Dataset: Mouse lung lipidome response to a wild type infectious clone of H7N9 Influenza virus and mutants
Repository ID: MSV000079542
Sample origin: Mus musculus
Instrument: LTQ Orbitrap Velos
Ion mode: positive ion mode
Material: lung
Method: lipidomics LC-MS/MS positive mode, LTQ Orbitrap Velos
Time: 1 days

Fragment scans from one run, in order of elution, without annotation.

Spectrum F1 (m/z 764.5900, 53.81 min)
1) (104.1065 1%)
2) (124.9991 4%)
3) (127.0036 2%)
4) (184.0723 100%)
5) (185.0759 38%)
6) (186.0766 41%)
7) (187.0801 8%)
8) (188.0805 1%)

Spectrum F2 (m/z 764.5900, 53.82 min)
1) (184.0287 100%)
2) (185.0183 47%)
3) (186.0139 41%)
4) (187.1152 12%)
5) (188.0983 1%)
6) (498.3987 1%)
7) (499.4387 1%)
8) (507.4511 1%)
9) (581.6155 1%)
10) (623.6185 8%)
11) (705.5101 7%)
12) (719.6899 1%)
13) (721.7412 3%)
14) (746.7168 7%)

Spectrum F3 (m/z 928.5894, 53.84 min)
1) (311.3841 10%)
2) (562.3514 15%)
3) (707.7102 11%)
4) (732.6868 11%)
5) (734.7589 11%)
6) (772.4874 20%)
7) (782.7859 100%)
8) (787.8088 9%)
9) (798.9353 13%)
10) (853.8334 10%)
11) (868.8213 24%)
12) (869.8844 28%)
13) (910.5138 29%)
14) (911.3083 27%)

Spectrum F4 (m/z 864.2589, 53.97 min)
1) (104.1065 34%)
2) (107.0252 3%)
3) (121.9475 3%)
4) (146.9807 16%)
5) (163.0058 4%)
6) (184.0721 100%)
7) (185.0755 15%)
8) (207.9985 7%)
9) (355.0663 8%)
10) (547.6555 3%)
11) (599.4971 13%)
12) (723.4972 7%)
13) (766.1252 3%)
14) (782.5671 5%)

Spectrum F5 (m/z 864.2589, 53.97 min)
1) (267.0224 9%)
2) (281.0655 16%)
3) (340.9953 13%)
4) (355.0565 100%)
5) (371.1157 18%)
6) (429.1059 26%)
7) (445.1199 24%)
8) (503.1205 37%)
9) (519.1993 8%)
10) (577.1721 15%)
11) (782.6555 58%)
12) (815.2135 97%)
13) (828.6985 6%)
14) (829.3529 27%)

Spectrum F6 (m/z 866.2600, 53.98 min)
1) (281.0154 13%)
2) (341.0316 12%)
3) (355.0327 61%)
4) (356.0416 34%)
5) (357.0320 35%)
6) (431.0665 14%)
7) (447.1736 14%)
8) (503.1654 16%)
9) (504.2592 11%)
10) (505.1194 19%)
11) (681.7095 16%)
12) (784.6471 14%)
13) (817.1757 100%)
14) (831.3287 37%)

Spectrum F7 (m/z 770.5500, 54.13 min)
1) (184.0608 30%)
2) (185.0105 2%)
3) (627.6115 8%)
4) (628.6300 13%)
5) (629.6261 100%)
6) (630.4604 2%)
7) (711.5859 2%)
8) (727.5836 4%)
9) (752.6694 1%)

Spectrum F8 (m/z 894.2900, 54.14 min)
1) (267.0684 21%)
2) (281.1298 28%)
3) (355.1149 100%)
4) (356.1188 57%)
5) (357.1124 78%)
6) (371.1698 27%)
7) (429.2171 34%)
8) (431.2996 21%)
9) (447.2460 22%)
10) (505.3802 28%)
11) (579.2254 22%)
12) (817.3800 94%)
13) (831.2535 38%)
14) (876.5088 31%)

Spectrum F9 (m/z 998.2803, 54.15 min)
1) (281.0300 25%)
2) (341.0612 19%)
3) (355.1009 42%)
4) (371.1118 14%)
5) (429.0947 85%)
6) (445.1765 10%)
7) (503.1881 53%)
8) (518.9500 10%)
9) (651.1796 6%)
10) (725.0431 8%)
11) (782.7216 8%)
12) (962.6014 38%)
13) (963.3292 100%)
14) (980.8513 5%)

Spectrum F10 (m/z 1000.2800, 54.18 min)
1) (266.9664 7%)
2) (281.0273 7%)
3) (341.0463 9%)
4) (342.2069 8%)
5) (355.2094 12%)
6) (357.1743 14%)
7) (429.2492 13%)
8) (430.1747 19%)
9) (431.2391 14%)
10) (503.2616 29%)
11) (504.2180 14%)
12) (505.2706 14%)
13) (694.6190 5%)
14) (965.2788 100%)

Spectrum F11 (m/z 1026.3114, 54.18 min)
1) (267.0313 16%)
2) (281.1464 28%)
3) (282.1634 21%)
4) (341.1160 22%)
5) (355.1129 36%)
6) (356.1864 26%)
7) (371.1714 19%)
8) (372.1410 16%)
9) (429.1959 100%)
10) (430.0966 49%)
11) (446.2159 10%)
12) (503.1773 40%)
13) (504.2103 35%)
14) (964.3207 33%)

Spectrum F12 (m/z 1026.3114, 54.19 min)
1) (266.9695 13%)
2) (281.0006 37%)
3) (324.9662 5%)
4) (340.9852 37%)
5) (355.0420 57%)
6) (371.0599 32%)
7) (415.1691 6%)
8) (429.1021 100%)
9) (445.0564 29%)
10) (503.1180 70%)
11) (519.2415 9%)
12) (725.1510 4%)
13) (962.7104 15%)
14) (963.3757 38%)

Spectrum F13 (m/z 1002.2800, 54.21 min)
1) (341.0480 8%)
2) (343.0612 8%)
3) (357.2384 11%)
4) (429.2294 9%)
5) (431.2004 16%)
6) (447.1205 8%)
7) (504.2180 11%)
8) (505.3173 15%)
9) (507.2227 13%)
10) (729.2551 10%)
11) (965.8060 12%)
12) (966.8245 22%)
13) (967.4530 100%)
14) (983.9248 17%)

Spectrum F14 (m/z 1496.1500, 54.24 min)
1) (734.6670 58%)
2) (735.6562 96%)
3) (736.6443 45%)
4) (748.7003 8%)
5) (749.6901 9%)
6) (750.7107 8%)
7) (760.6676 61%)
8) (761.6885 100%)
9) (762.6782 61%)
10) (774.7190 8%)
11) (775.7870 14%)
12) (776.7438 8%)
13) (944.8303 6%)
14) (1437.3475 9%)

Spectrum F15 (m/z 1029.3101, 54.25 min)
1) (281.1204 46%)
2) (283.1053 46%)
3) (342.0461 72%)
4) (355.1222 90%)
5) (372.1698 50%)
6) (429.1870 100%)
7) (430.2170 52%)
8) (431.1246 61%)
9) (446.2559 58%)
10) (447.3273 50%)
11) (504.2510 49%)
12) (505.2046 82%)
13) (506.1911 50%)
14) (966.3558 79%)

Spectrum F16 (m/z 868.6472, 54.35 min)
1) (355.1066 8%)
2) (357.0598 7%)
3) (564.3842 7%)
4) (584.2622 7%)
5) (627.2595 7%)
6) (683.7096 77%)
7) (783.7952 13%)
8) (808.7748 13%)
9) (809.6548 13%)
10) (810.7319 100%)
11) (819.2800 11%)
12) (833.5513 9%)
13) (850.6785 44%)
14) (868.6344 15%)

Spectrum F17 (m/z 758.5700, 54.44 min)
1) (184.0121 96%)
2) (184.9962 3%)
3) (281.0987 2%)
4) (502.4846 1%)
5) (552.6473 2%)
6) (573.6317 2%)
7) (574.5408 12%)
8) (575.5472 6%)
9) (697.5902 9%)
10) (698.5741 100%)
11) (699.5380 43%)
12) (700.5500 1%)
13) (739.7605 2%)
14) (740.7321 4%)

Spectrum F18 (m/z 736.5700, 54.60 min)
1) (124.9993 3%)
2) (184.0724 100%)
3) (185.0761 24%)
4) (186.0768 10%)

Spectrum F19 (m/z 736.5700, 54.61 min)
1) (184.0252 100%)
2) (185.0043 29%)
3) (186.0143 11%)
4) (498.4316 1%)

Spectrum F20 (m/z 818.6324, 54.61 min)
1) (184.0751 7%)
2) (633.6886 16%)
3) (676.7047 2%)
4) (677.6135 22%)
5) (758.5686 2%)
6) (759.6790 2%)
7) (760.6508 100%)
8) (761.6152 2%)
9) (774.6769 3%)
10) (775.6136 4%)
11) (800.6827 6%)

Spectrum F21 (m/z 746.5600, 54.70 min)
1) (184.0438 20%)
2) (185.0462 1%)
3) (577.6266 8%)
4) (603.6794 9%)
5) (604.7230 17%)
6) (605.6324 100%)
7) (606.4022 5%)
8) (703.5488 10%)
9) (728.6776 1%)

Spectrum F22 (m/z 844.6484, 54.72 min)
1) (184.0263 19%)
2) (478.3851 4%)
3) (588.5248 5%)
4) (605.7834 5%)
5) (659.6984 100%)
6) (703.6913 55%)
7) (784.7579 13%)
8) (785.5905 26%)
9) (786.6285 15%)
10) (801.7367 4%)
11) (808.8098 5%)
12) (812.8190 4%)
13) (826.7335 43%)
14) (827.7948 4%)

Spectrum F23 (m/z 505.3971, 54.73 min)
1) (207.1816 81%)
2) (447.2850 100%)

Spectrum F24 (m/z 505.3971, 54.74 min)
1) (281.1339 9%)
2) (283.0905 17%)
3) (365.3966 9%)
4) (445.5078 17%)
5) (446.4126 10%)
6) (447.4229 23%)
7) (449.5187 9%)
8) (459.7287 13%)
9) (460.4285 20%)
10) (469.5540 8%)
11) (477.5625 9%)
12) (486.4211 9%)
13) (487.4911 100%)
14) (488.4064 21%)

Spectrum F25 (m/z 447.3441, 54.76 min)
1) (85.1151 20%)
2) (99.0821 17%)
3) (141.0688 78%)
4) (141.8379 1%)
5) (149.0329 7%)
6) (167.0175 1%)
7) (289.2076 100%)
8) (307.2068 35%)
9) (431.2590 3%)

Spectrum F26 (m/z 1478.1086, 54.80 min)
1) (716.6765 14%)
2) (718.7346 100%)
3) (732.7933 17%)
4) (734.0950 16%)
5) (734.7959 48%)
6) (744.7719 76%)
7) (746.6478 14%)
8) (748.7013 23%)
9) (758.6553 35%)
10) (759.8159 15%)
11) (760.7984 79%)
12) (917.9408 11%)
13) (1419.2046 19%)
14) (1460.2899 12%)

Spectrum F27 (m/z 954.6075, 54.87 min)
1) (255.2268 18%)
2) (302.0348 18%)
3) (372.2156 32%)
4) (540.3497 16%)
5) (630.6796 36%)
6) (654.6079 21%)
7) (673.3019 17%)
8) (749.7682 27%)
9) (808.7860 30%)
10) (867.4601 28%)
11) (894.7241 33%)
12) (911.6240 33%)
13) (918.9253 23%)
14) (936.7737 100%)

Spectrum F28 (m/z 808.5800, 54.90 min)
1) (124.9992 2%)
2) (146.9812 49%)
3) (184.0725 100%)
4) (185.0762 3%)
5) (467.2508 2%)
6) (603.5320 23%)
7) (625.5137 74%)
8) (749.5062 40%)
9) (808.5789 26%)

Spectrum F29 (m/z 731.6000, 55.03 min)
1) (184.0325 100%)
2) (185.0381 1%)
3) (255.2216 1%)
4) (310.3828 1%)
5) (491.3869 7%)
6) (590.6947 3%)
7) (611.6523 4%)
8) (633.7318 15%)
9) (713.7086 16%)

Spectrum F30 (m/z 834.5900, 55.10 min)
1) (184.0678 22%)
2) (267.0242 2%)
3) (341.0995 3%)
4) (355.1183 6%)
5) (371.1613 7%)
6) (429.1396 7%)
7) (445.1591 6%)
8) (649.6647 7%)
9) (650.6428 13%)
10) (651.6136 6%)
11) (773.6606 9%)
12) (774.6544 100%)
13) (775.6387 37%)
14) (776.6359 2%)

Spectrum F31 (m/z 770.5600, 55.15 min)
1) (184.0110 22%)
2) (587.5972 2%)
3) (627.6587 7%)
4) (628.6652 19%)
5) (629.5776 100%)
6) (630.2048 5%)
7) (711.5598 16%)
8) (727.5499 2%)

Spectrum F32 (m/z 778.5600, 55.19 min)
1) (91.0540 7%)
2) (93.0694 4%)
3) (95.0850 3%)
4) (104.1070 3%)
5) (121.1007 3%)
6) (124.9990 4%)
7) (131.0847 4%)
8) (184.0722 100%)
9) (185.0762 12%)
10) (186.0769 6%)
11) (285.9252 3%)
12) (294.3130 7%)
13) (295.3163 11%)
14) (296.3209 4%)

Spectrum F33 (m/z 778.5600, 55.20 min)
1) (184.0284 16%)
2) (385.2881 19%)
3) (386.2915 36%)
4) (387.3122 27%)
5) (389.3120 12%)
6) (390.3104 34%)
7) (392.3011 68%)
8) (393.3052 100%)
9) (394.2837 51%)
10) (637.6331 17%)
11) (734.6722 10%)
12) (735.6078 5%)
13) (759.6520 27%)
14) (760.6481 56%)

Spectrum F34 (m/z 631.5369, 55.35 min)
1) (341.4110 9%)
2) (343.3157 15%)
3) (347.2835 9%)
4) (378.3981 6%)
5) (379.3437 6%)
6) (568.4974 6%)
7) (571.5316 9%)
8) (573.6085 6%)
9) (586.3094 10%)
10) (595.7394 7%)
11) (599.5399 9%)
12) (612.7654 26%)
13) (613.6440 100%)
14) (614.6284 21%)

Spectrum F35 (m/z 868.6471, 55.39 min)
1) (184.0720 8%)
2) (292.0649 5%)
3) (502.2506 5%)
4) (564.2787 10%)
5) (584.4043 13%)
6) (590.2617 10%)
7) (683.6277 100%)
8) (756.7772 6%)
9) (757.5936 5%)
10) (783.6377 16%)
11) (808.7168 29%)
12) (809.7325 28%)
13) (810.6672 39%)
14) (850.6056 43%)

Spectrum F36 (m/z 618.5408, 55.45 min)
1) (207.2562 8%)
2) (215.1080 10%)
3) (267.2453 22%)
4) (283.3121 20%)
5) (285.1793 100%)
6) (523.6068 30%)
7) (541.5720 53%)
8) (555.5018 8%)
9) (558.5060 14%)
10) (583.4307 8%)
11) (586.6671 19%)
12) (599.8177 10%)
13) (600.5884 75%)
14) (601.5914 38%)

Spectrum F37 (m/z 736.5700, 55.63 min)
1) (124.9992 3%)
2) (184.0723 100%)
3) (185.0760 25%)
4) (186.0766 11%)

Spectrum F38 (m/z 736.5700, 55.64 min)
1) (184.0461 100%)
2) (185.0121 27%)
3) (185.9953 13%)
4) (267.2907 1%)
5) (498.4029 1%)

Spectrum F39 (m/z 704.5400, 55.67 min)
1) (184.0724 100%)
2) (185.0760 9%)
3) (266.2834 4%)
4) (267.2863 4%)
5) (313.2723 11%)
6) (314.2756 16%)
7) (315.2785 9%)
8) (339.2882 50%)
9) (340.2916 89%)
10) (341.2942 58%)
11) (364.2592 10%)
12) (365.2630 15%)
13) (366.2655 8%)
14) (686.5373 3%)

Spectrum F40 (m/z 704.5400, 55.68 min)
1) (184.0242 12%)
2) (314.2721 4%)
3) (315.3091 2%)
4) (339.3069 17%)
5) (340.3268 30%)
6) (341.3221 20%)
7) (364.3132 69%)
8) (365.2843 100%)
9) (366.2874 61%)
10) (390.2852 12%)
11) (391.2957 22%)
12) (392.3090 15%)
13) (685.7100 3%)
14) (686.6262 42%)

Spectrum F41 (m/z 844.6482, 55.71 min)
1) (184.1647 14%)
2) (505.5474 5%)
3) (519.1929 4%)
4) (657.6899 3%)
5) (659.6700 100%)
6) (660.6302 7%)
7) (682.8733 11%)
8) (703.7473 14%)
9) (784.7238 6%)
10) (785.6815 23%)
11) (786.7206 54%)
12) (800.4171 3%)
13) (801.7834 5%)
14) (826.8384 28%)

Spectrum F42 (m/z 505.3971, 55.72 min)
1) (183.0932 12%)
2) (281.2170 14%)
3) (283.2306 17%)
4) (361.1840 12%)
5) (375.2957 16%)
6) (379.3767 12%)
7) (445.2170 17%)
8) (446.4250 11%)
9) (447.4350 25%)
10) (460.3609 41%)
11) (487.4953 100%)
12) (488.4406 37%)
13) (489.3278 12%)
14) (496.9788 17%)

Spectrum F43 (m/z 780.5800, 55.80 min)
1) (389.3643 6%)
2) (390.3229 27%)
3) (391.3071 31%)
4) (392.2942 13%)
5) (393.2927 2%)
6) (394.3215 2%)
7) (637.6820 2%)
8) (638.6969 8%)
9) (639.6288 100%)
10) (640.5234 2%)
11) (720.7794 2%)
12) (721.5842 8%)
13) (761.6884 4%)
14) (762.6489 9%)

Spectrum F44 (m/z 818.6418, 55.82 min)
1) (183.9822 100%)
2) (550.3666 14%)
3) (633.6740 38%)
4) (656.7280 4%)
5) (676.6262 23%)
6) (677.6305 28%)
7) (757.6995 4%)
8) (758.6064 36%)
9) (759.6625 25%)
10) (760.6965 15%)
11) (774.5724 26%)
12) (775.6083 16%)
13) (799.9381 4%)
14) (800.6412 15%)

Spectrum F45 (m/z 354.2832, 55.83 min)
1) (103.0589 100%)
2) (175.0714 72%)
3) (309.2964 1%)
4) (335.1348 1%)
5) (336.3763 8%)
6) (337.2503 32%)

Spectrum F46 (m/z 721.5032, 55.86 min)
1) (125.1113 2%)
2) (161.9715 2%)
3) (168.0597 2%)
4) (169.8323 2%)
5) (182.8948 2%)
6) (184.0722 100%)
7) (185.0758 21%)
8) (186.0771 11%)
9) (279.7586 2%)
10) (334.8853 3%)
11) (340.4098 2%)
12) (515.5748 2%)
13) (525.5292 2%)
14) (602.7478 3%)

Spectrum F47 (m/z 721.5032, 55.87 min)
1) (184.0128 100%)
2) (185.0821 20%)
3) (186.0628 20%)
4) (187.2009 4%)
5) (479.4056 8%)
6) (481.4095 5%)
7) (482.5302 5%)
8) (483.3107 3%)
9) (552.6721 3%)
10) (580.7131 15%)
11) (597.5974 7%)
12) (663.5817 5%)
13) (676.6743 3%)
14) (703.7531 9%)

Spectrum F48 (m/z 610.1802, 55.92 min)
1) (149.0442 17%)
2) (167.0546 4%)
3) (221.0834 29%)
4) (239.0939 13%)
5) (266.9978 5%)
6) (281.0501 15%)
7) (283.2622 3%)
8) (285.0085 31%)
9) (299.0606 20%)
10) (344.9752 5%)
11) (355.0684 100%)
12) (400.9832 12%)
13) (415.0350 10%)
14) (418.9939 7%)

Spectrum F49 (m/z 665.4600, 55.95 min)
1) (551.4285 1%)
2) (552.4368 7%)
3) (553.4108 14%)
4) (607.7656 3%)
5) (608.5327 30%)
6) (609.4335 100%)
7) (610.2278 5%)

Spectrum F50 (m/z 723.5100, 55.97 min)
1) (184.0224 12%)
2) (186.1063 4%)
3) (577.7081 4%)
4) (599.5632 100%)
5) (600.4039 4%)
6) (625.6545 13%)
7) (663.6265 6%)
8) (664.5841 44%)
9) (678.6680 6%)
10) (679.6305 4%)
11) (680.6395 5%)
12) (704.6096 3%)
13) (705.7544 9%)
14) (706.6584 5%)

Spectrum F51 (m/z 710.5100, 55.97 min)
1) (292.2988 11%)
2) (440.2050 3%)
3) (441.2079 2%)
4) (495.2634 9%)
5) (496.2670 41%)
6) (497.2699 48%)
7) (551.3263 7%)
8) (552.3295 54%)
9) (553.3326 100%)
10) (607.3899 2%)
11) (608.3916 27%)
12) (609.3945 82%)
13) (664.4539 2%)
14) (665.4571 23%)

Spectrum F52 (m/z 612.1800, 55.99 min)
1) (149.0442 15%)
2) (221.0831 24%)
3) (223.0792 9%)
4) (239.0936 11%)
5) (281.0497 9%)
6) (285.0083 12%)
7) (287.0052 9%)
8) (299.0603 12%)
9) (301.0572 9%)
10) (355.0683 65%)
11) (356.0687 44%)
12) (357.0659 100%)
13) (402.9813 8%)
14) (417.0331 11%)

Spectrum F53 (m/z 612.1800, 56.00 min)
1) (221.1031 4%)
2) (222.1837 2%)
3) (223.1095 3%)
4) (267.0354 2%)
5) (281.2518 5%)
6) (283.1291 5%)
7) (355.1317 57%)
8) (356.1222 35%)
9) (357.1464 100%)
10) (371.2722 4%)
11) (372.3029 2%)
12) (373.2445 6%)
13) (579.2571 7%)
14) (595.2137 4%)

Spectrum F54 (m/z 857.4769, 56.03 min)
1) (194.9400 100%)
2) (306.0301 6%)
3) (306.9911 2%)
4) (478.4370 3%)
5) (601.4806 1%)
6) (672.6575 3%)
7) (770.7064 2%)
8) (795.6943 1%)
9) (797.5549 16%)
10) (798.6541 16%)
11) (814.5862 2%)
12) (838.8357 3%)
13) (839.7985 9%)
14) (840.8899 1%)

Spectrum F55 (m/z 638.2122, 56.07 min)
1) (283.2621 56%)
2) (284.3239 17%)
3) (311.3737 37%)
4) (355.2093 35%)
5) (429.2250 13%)
6) (497.2286 14%)
7) (519.3929 16%)
8) (575.5770 20%)
9) (581.2415 100%)
10) (582.3164 27%)
11) (592.8531 37%)
12) (619.7285 46%)
13) (620.6293 73%)
14) (621.5656 18%)

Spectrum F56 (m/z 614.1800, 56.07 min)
1) (149.0440 21%)
2) (151.0407 13%)
3) (221.0831 22%)
4) (223.0795 23%)
5) (283.0467 16%)
6) (285.0077 14%)
7) (287.0053 28%)
8) (301.0567 16%)
9) (355.0676 20%)
10) (356.0687 26%)
11) (357.0656 100%)
12) (358.0660 48%)
13) (359.0632 55%)
14) (404.9790 11%)

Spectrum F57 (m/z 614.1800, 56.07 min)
1) (221.1222 3%)
2) (223.1215 4%)
3) (283.0787 5%)
4) (283.9966 4%)
5) (355.0497 18%)
6) (356.0630 30%)
7) (357.0638 100%)
8) (358.0275 50%)
9) (359.0688 69%)
10) (373.0998 6%)
11) (374.0818 3%)
12) (375.1067 3%)
13) (581.0591 14%)
14) (597.1449 5%)

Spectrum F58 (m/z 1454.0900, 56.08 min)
1) (718.6766 60%)
2) (719.6832 73%)
3) (720.7587 73%)
4) (733.6793 13%)
5) (734.6315 61%)
6) (735.6591 100%)
7) (736.6699 54%)
8) (748.8059 14%)
9) (750.7593 6%)
10) (917.9028 6%)
11) (918.9977 15%)
12) (919.7905 12%)
13) (1394.5344 11%)
14) (1395.3585 8%)

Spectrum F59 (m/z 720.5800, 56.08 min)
1) (184.0208 100%)
2) (185.0518 26%)
3) (186.0715 17%)
4) (369.2902 1%)
5) (421.2475 2%)
6) (478.5058 1%)
7) (479.3867 7%)
8) (480.4406 7%)
9) (551.7111 1%)
10) (577.6190 4%)
11) (579.6411 15%)
12) (675.8848 1%)
13) (702.5582 1%)

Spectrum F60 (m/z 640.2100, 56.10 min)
1) (283.2989 74%)
2) (311.0752 33%)
3) (312.1589 32%)
4) (325.1009 31%)
5) (327.2488 64%)
6) (383.4433 24%)
7) (558.6107 30%)
8) (576.6302 24%)
9) (577.4681 39%)
10) (583.5428 31%)
11) (594.5555 35%)
12) (621.6881 74%)
13) (622.7069 100%)
14) (623.5529 38%)

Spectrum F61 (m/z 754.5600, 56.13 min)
1) (361.2772 10%)
2) (362.2970 16%)
3) (363.2908 11%)
4) (364.2720 7%)
5) (365.2664 9%)
6) (390.3174 5%)
7) (391.3898 4%)
8) (392.3124 43%)
9) (393.3088 63%)
10) (394.2878 36%)
11) (613.5841 100%)
12) (695.5353 4%)
13) (735.6310 4%)
14) (736.6323 25%)

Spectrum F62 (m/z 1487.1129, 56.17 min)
1) (697.6623 43%)
2) (706.5254 20%)
3) (711.5365 14%)
4) (718.6648 100%)
5) (740.8000 20%)
6) (748.5989 17%)
7) (768.7634 18%)
8) (770.7904 79%)
9) (782.7673 32%)
10) (784.7837 16%)
11) (926.6090 22%)
12) (927.8666 14%)
13) (1403.8026 24%)
14) (1429.5458 13%)

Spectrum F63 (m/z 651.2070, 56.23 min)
1) (341.4020 49%)
2) (353.3913 53%)
3) (354.2645 27%)
4) (377.3669 17%)
5) (379.3375 57%)
6) (380.3982 31%)
7) (573.6240 28%)
8) (574.5997 45%)
9) (594.4025 21%)
10) (595.4291 21%)
11) (605.6281 16%)
12) (632.6563 26%)
13) (633.6102 100%)
14) (634.5580 71%)

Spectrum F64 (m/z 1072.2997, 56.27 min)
1) (266.9670 9%)
2) (281.0550 17%)
3) (282.1119 7%)
4) (325.0326 6%)
5) (341.0149 9%)
6) (355.0591 45%)
7) (356.0813 34%)
8) (371.1696 11%)
9) (429.0736 14%)
10) (430.2233 26%)
11) (503.1553 24%)
12) (504.2481 12%)
13) (1037.3390 21%)
14) (1038.3169 100%)

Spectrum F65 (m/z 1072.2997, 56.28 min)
1) (267.0641 10%)
2) (281.0490 17%)
3) (325.1178 4%)
4) (341.0272 15%)
5) (355.1616 55%)
6) (371.0875 14%)
7) (429.1866 32%)
8) (445.1671 10%)
9) (503.1032 34%)
10) (577.3320 8%)
11) (1021.1196 5%)
12) (1036.5276 28%)
13) (1037.4216 100%)
14) (1054.8290 4%)

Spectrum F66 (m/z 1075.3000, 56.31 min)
1) (281.0970 11%)
2) (282.1102 7%)
3) (355.1560 15%)
4) (356.2067 13%)
5) (357.1891 11%)
6) (371.1791 7%)
7) (429.1954 9%)
8) (430.1357 8%)
9) (431.2221 9%)
10) (432.1604 7%)
11) (504.2265 11%)
12) (505.1630 7%)
13) (1038.8571 7%)
14) (1040.2698 100%)

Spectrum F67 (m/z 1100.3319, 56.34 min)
1) (281.0867 52%)
2) (282.0427 16%)
3) (324.9523 12%)
4) (355.0378 100%)
5) (356.1196 45%)
6) (371.0957 24%)
7) (429.1386 34%)
8) (430.1455 50%)
9) (445.1229 31%)
10) (498.4065 21%)
11) (503.2351 44%)
12) (504.2014 27%)
13) (519.1915 17%)
14) (1038.1782 73%)

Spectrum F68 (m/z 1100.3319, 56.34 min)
1) (250.9504 5%)
2) (267.0358 10%)
3) (281.0891 28%)
4) (324.9992 6%)
5) (341.1249 20%)
6) (355.0917 100%)
7) (371.1780 29%)
8) (415.1722 5%)
9) (429.0891 53%)
10) (445.2513 19%)
11) (503.1252 44%)
12) (519.2249 6%)
13) (577.1934 7%)
14) (1037.3235 28%)

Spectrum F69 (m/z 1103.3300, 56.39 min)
1) (281.0690 28%)
2) (285.1263 17%)
3) (341.1709 19%)
4) (343.0392 17%)
5) (355.1379 100%)
6) (356.1494 71%)
7) (357.1407 45%)
8) (429.1215 50%)
9) (430.2764 59%)
10) (431.2277 40%)
11) (432.1882 22%)
12) (503.2809 21%)
13) (1039.0205 18%)
14) (1040.2756 54%)

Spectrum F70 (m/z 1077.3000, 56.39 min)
1) (281.0454 9%)
2) (283.1362 9%)
3) (355.1096 12%)
4) (356.1015 11%)
5) (357.0998 20%)
6) (358.1378 9%)
7) (429.0853 8%)
8) (430.0685 10%)
9) (431.2233 8%)
10) (432.0300 7%)
11) (505.1298 8%)
12) (506.1667 14%)
13) (1041.4465 23%)
14) (1042.4285 100%)

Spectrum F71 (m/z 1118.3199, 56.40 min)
1) (602.6776 43%)
2) (613.6966 96%)
3) (631.9345 72%)
4) (632.7638 69%)
5) (666.6500 38%)
6) (686.7952 78%)
7) (722.6440 50%)
8) (756.7726 100%)
9) (793.0527 37%)
10) (818.7383 35%)
11) (956.8989 77%)
12) (1025.9020 39%)
13) (1055.1548 61%)
14) (1083.0970 45%)

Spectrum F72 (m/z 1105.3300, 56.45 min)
1) (282.0762 21%)
2) (355.1209 77%)
3) (356.1715 38%)
4) (357.0029 41%)
5) (358.0894 43%)
6) (373.1250 19%)
7) (430.0485 23%)
8) (432.1566 37%)
9) (446.1345 26%)
10) (447.1704 38%)
11) (505.2715 29%)
12) (506.1945 25%)
13) (1005.9977 31%)
14) (1042.2716 100%)

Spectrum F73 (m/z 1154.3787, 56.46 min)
1) (545.3146 34%)
2) (636.7672 36%)
3) (668.6047 30%)
4) (816.9929 51%)
5) (830.5225 35%)
6) (881.8600 31%)
7) (949.8356 41%)
8) (993.8010 57%)
9) (1054.3392 47%)
10) (1081.4430 66%)
11) (1099.0468 82%)
12) (1110.2722 29%)
13) (1120.1428 85%)
14) (1137.8618 100%)

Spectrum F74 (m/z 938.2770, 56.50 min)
1) (341.0997 18%)
2) (355.1855 49%)
3) (371.2063 13%)
4) (429.1376 100%)
5) (445.1272 10%)
6) (503.2374 22%)
7) (519.1892 11%)
8) (756.7644 15%)
9) (850.9794 11%)
10) (878.7972 12%)
11) (889.4888 30%)
12) (903.4508 50%)
13) (919.9678 22%)
14) (920.9423 20%)

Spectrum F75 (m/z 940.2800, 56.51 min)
1) (355.0259 50%)
2) (356.2266 41%)
3) (429.2525 100%)
4) (430.1947 41%)
5) (431.0982 25%)
6) (447.1335 59%)
7) (504.0783 28%)
8) (505.2157 27%)
9) (854.8848 24%)
10) (880.4369 31%)
11) (890.7931 34%)
12) (891.4125 73%)
13) (905.3427 38%)
14) (922.7699 29%)

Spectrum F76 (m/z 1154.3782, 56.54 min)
1) (574.6320 39%)
2) (653.8127 33%)
3) (764.5394 37%)
4) (780.7469 40%)
5) (969.9739 47%)
6) (995.9944 38%)
7) (1012.3538 36%)
8) (1025.9197 37%)
9) (1038.1829 49%)
10) (1055.6504 35%)
11) (1090.8207 33%)
12) (1136.0881 100%)
13) (1137.3104 49%)
14) (1138.1539 40%)

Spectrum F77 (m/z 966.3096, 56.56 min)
1) (281.0527 18%)
2) (324.9789 5%)
3) (341.0924 26%)
4) (355.0659 66%)
5) (370.9615 8%)
6) (429.0810 100%)
7) (445.1020 20%)
8) (503.1972 22%)
9) (519.2468 8%)
10) (888.6162 10%)
11) (889.3850 28%)
12) (903.3303 19%)
13) (947.9384 21%)
14) (948.9207 9%)

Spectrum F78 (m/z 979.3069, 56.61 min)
1) (292.9703 26%)
2) (437.2795 29%)
3) (547.4739 37%)
4) (630.7748 31%)
5) (645.5990 25%)
6) (747.7043 28%)
7) (782.0743 26%)
8) (796.8074 37%)
9) (866.8834 30%)
10) (891.6240 55%)
11) (897.9651 46%)
12) (935.8590 51%)
13) (961.0231 55%)
14) (961.8348 100%)

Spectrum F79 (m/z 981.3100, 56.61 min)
1) (283.3314 32%)
2) (370.3597 71%)
3) (504.2865 41%)
4) (691.6011 63%)
5) (752.5186 40%)
6) (792.4711 31%)
7) (825.1068 51%)
8) (834.6877 34%)
9) (867.7847 34%)
10) (881.1467 44%)
11) (890.9453 32%)
12) (918.8488 66%)
13) (963.0950 100%)
14) (963.9594 97%)

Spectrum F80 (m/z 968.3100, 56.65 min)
1) (283.2311 36%)
2) (341.1331 48%)
3) (355.1122 54%)
4) (356.3317 53%)
5) (357.1838 74%)
6) (363.3408 49%)
7) (429.2366 95%)
8) (430.1594 98%)
9) (431.2567 100%)
10) (446.3189 56%)
11) (447.6828 32%)
12) (529.5480 41%)
13) (891.4180 61%)
14) (905.4822 33%)

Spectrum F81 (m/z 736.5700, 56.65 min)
1) (124.9993 3%)
2) (184.0723 100%)
3) (185.0760 26%)
4) (186.0767 11%)
5) (294.3141 1%)
6) (295.3177 1%)

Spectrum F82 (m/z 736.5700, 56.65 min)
1) (184.0387 100%)
2) (185.0272 27%)
3) (186.0411 11%)
4) (294.3544 3%)
5) (295.3303 3%)
6) (497.5240 1%)

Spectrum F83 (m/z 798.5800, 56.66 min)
1) (183.9890 30%)
2) (185.0053 5%)
3) (414.3450 2%)
4) (505.3485 1%)
5) (655.6379 8%)
6) (656.6593 23%)
7) (657.6259 100%)
8) (658.8297 2%)
9) (675.5787 3%)
10) (738.5654 8%)
11) (739.5812 7%)
12) (755.5397 26%)
13) (780.8253 2%)
14) (798.5767 5%)

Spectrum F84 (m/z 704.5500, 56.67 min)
1) (97.1006 3%)
2) (184.0722 100%)
3) (185.0761 11%)
4) (267.2860 4%)
5) (313.2722 5%)
6) (314.2754 8%)
7) (315.2779 5%)
8) (339.2877 33%)
9) (340.2911 59%)
10) (341.2938 39%)
11) (364.2587 6%)
12) (365.2628 8%)
13) (366.2655 4%)
14) (563.5360 33%)

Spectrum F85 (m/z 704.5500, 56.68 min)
1) (184.0553 5%)
2) (339.3135 4%)
3) (340.3121 7%)
4) (341.2932 5%)
5) (364.2780 18%)
6) (365.2833 28%)
7) (366.2633 15%)
8) (366.9300 1%)
9) (390.3254 3%)
10) (391.2914 5%)
11) (392.3077 4%)
12) (563.6151 100%)
13) (564.2917 4%)
14) (686.6232 13%)

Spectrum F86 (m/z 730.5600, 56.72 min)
1) (338.2713 4%)
2) (339.2600 5%)
3) (340.2850 5%)
4) (364.2694 7%)
5) (365.3528 13%)
6) (366.2853 8%)
7) (367.3776 3%)
8) (390.2803 12%)
9) (391.2911 20%)
10) (392.2894 23%)
11) (393.2814 16%)
12) (394.2755 11%)
13) (589.6086 100%)
14) (712.6057 16%)

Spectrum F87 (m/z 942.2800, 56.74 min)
1) (356.0242 19%)
2) (429.2126 28%)
3) (757.5414 22%)
4) (771.7683 29%)
5) (796.7688 35%)
6) (800.8055 20%)
7) (840.0997 27%)
8) (860.9172 20%)
9) (882.1116 22%)
10) (882.7427 23%)
11) (893.3599 28%)
12) (906.8235 19%)
13) (924.2244 90%)
14) (925.0004 100%)

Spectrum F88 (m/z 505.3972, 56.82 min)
1) (283.1797 8%)
2) (362.3206 7%)
3) (364.3969 7%)
4) (389.2919 7%)
5) (417.3796 11%)
6) (429.4598 9%)
7) (442.3206 9%)
8) (445.4656 16%)
9) (447.4502 17%)
10) (459.5340 25%)
11) (460.3055 32%)
12) (486.5222 17%)
13) (487.4843 100%)
14) (488.3911 25%)

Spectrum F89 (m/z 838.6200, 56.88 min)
1) (184.0419 100%)
2) (185.0442 5%)
3) (651.6893 2%)
4) (652.6860 4%)
5) (653.6348 57%)
6) (654.6826 3%)
7) (756.6704 6%)
8) (761.6290 2%)
9) (777.8781 3%)
10) (778.6814 13%)
11) (779.7712 6%)
12) (780.7223 2%)
13) (791.8022 6%)
14) (820.8949 2%)

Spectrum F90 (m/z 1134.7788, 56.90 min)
1) (612.7682 3%)
2) (630.7549 37%)
3) (648.6989 3%)
4) (740.9009 3%)
5) (902.9869 3%)
6) (954.9298 3%)
7) (970.7747 4%)
8) (971.8092 13%)
9) (972.8859 9%)
10) (1018.0760 3%)
11) (1074.6926 3%)
12) (1099.9752 4%)
13) (1116.2896 13%)
14) (1116.9305 100%)

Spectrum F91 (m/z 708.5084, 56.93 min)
1) (184.0722 10%)
2) (185.0759 2%)
3) (439.2012 3%)
4) (495.2632 58%)
5) (551.3253 100%)
6) (607.3879 67%)
7) (663.4494 16%)
